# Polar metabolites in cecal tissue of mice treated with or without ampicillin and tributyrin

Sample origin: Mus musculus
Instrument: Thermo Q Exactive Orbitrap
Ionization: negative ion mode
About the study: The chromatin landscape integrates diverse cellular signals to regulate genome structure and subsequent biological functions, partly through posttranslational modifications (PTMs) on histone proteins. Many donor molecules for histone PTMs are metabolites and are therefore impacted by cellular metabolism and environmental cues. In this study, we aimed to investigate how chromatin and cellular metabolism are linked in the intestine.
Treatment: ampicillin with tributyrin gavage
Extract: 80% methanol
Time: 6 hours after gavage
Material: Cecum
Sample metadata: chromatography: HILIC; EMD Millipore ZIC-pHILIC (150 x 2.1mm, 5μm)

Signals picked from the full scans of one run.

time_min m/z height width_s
1.69 60.977 1.6e5 21
1.82 149.995 8.5e4 32
1.86 872.551 1.1e5 6
1.86 764.563 5.5e4 6
1.89 733.519 4.8e5 13
1.89 709.518 4.7e5 15
1.89 687.497 3.3e5 11
1.89 713.547 3.1e5 13
1.89 731.503 3.1e5 9
1.89 713.513 3.1e5 15
1.89 479.355 2.6e5 11
1.89 527.305 2.4e5 11
1.89 498.930 1.2e5 11
1.89 849.563 1.2e5 13
1.91 421.227 2.8e5 18
1.92 767.487 4.6e5 20
1.92 675.497 4.4e5 11
1.92 779.558 3.3e5 11
1.92 780.560 3.2e5 11
1.92 685.482 2.9e5 11
1.92 705.488 2.7e5 13
1.92 794.536 2.3e5 13
1.92 661.556 2.2e5 11
1.92 715.528 2.1e5 11
1.92 784.550 1.7e5 32
1.92 493.372 1.5e5 13
1.92 765.472 1.5e5 13
1.92 833.535 1.5e5 6
1.92 789.471 1.5e5 18
1.92 506.302 1.4e5 9
1.92 465.629 1.4e5 11
1.92 804.556 1.1e5 7
1.92 763.567 9.8e4 11
1.95 461.274 4.7e5 9
1.95 749.586 3.6e5 11
1.95 737.549 2.5e5 13
1.95 770.536 2.5e5 15
1.95 805.504 2.1e5 18
1.95 647.466 1.7e5 13
1.95 505.318 1.2e5 9
1.95 792.521 8.6e4 9
1.97 131.036 1.5e5 9
1.97 369.338 7.1e4 9
1.97 198.079 5.2e4 9
1.98 510.334 4.3e5 14
1.98 493.299 3.5e5 18
1.98 645.562 2.4e5 11
1.98 631.546 1.8e5 11
1.98 575.468 1.7e5 11
1.98 451.453 1.6e5 7
1.98 853.496 9.4e4 11
2.00 65.998 3.3e5 16
2.00 68.014 2.8e5 14
2.00 381.338 2.1e5 13
2.00 91.022 2.0e5 18
2.00 355.322 1.6e5 11
2.00 383.353 1.5e5 9
2.00 69.009 1.2e5 9
2.00 353.216 8.2e4 14
2.00 94.005 6.1e4 9
2.01 477.287 1.5e5 7
2.01 632.551 1.3e5 7
2.01 493.499 1.2e5 9
2.03 165.041 4.4e5 16
2.03 250.145 3.0e5 11
2.03 315.137 2.0e5 13
2.03 96.960 1.1e5 11
2.03 327.291 1.1e5 18
2.03 114.020 7.2e4 11
2.03 422.230 5.9e4 15
2.03 166.040 5.7e4 9
2.03 332.174 5.7e4 9
2.06 309.174 4.6e5 14
2.06 353.200 2.4e5 13
2.06 323.190 1.1e5 9
2.06 397.226 1.0e5 11
2.06 337.311 8.8e4 12
2.06 307.195 8.7e4 16
2.06 381.232 5.5e4 13
2.07 665.356 4.4e5 7
2.07 847.445 4.1e5 7
2.07 637.505 3.5e5 14
2.07 443.247 3.3e5 14
2.07 665.537 2.9e5 12
2.07 639.522 2.3e5 12
2.07 513.289 1.9e5 7
2.07 585.330 1.7e5 11
2.07 447.065 1.6e5 9
2.07 613.505 1.3e5 7
2.07 477.269 9.7e4 7
2.09 147.068 4.6e5 7
2.09 136.052 4.2e5 7
2.09 171.068 4.1e5 7
2.09 123.056 2.6e5 14
2.09 279.127 1.7e5 7
2.09 61.008 1.4e5 23
2.09 86.025 1.4e5 41
2.09 337.206 1.3e5 14
2.09 183.012 1.2e5 12
2.09 319.195 8.8e4 9
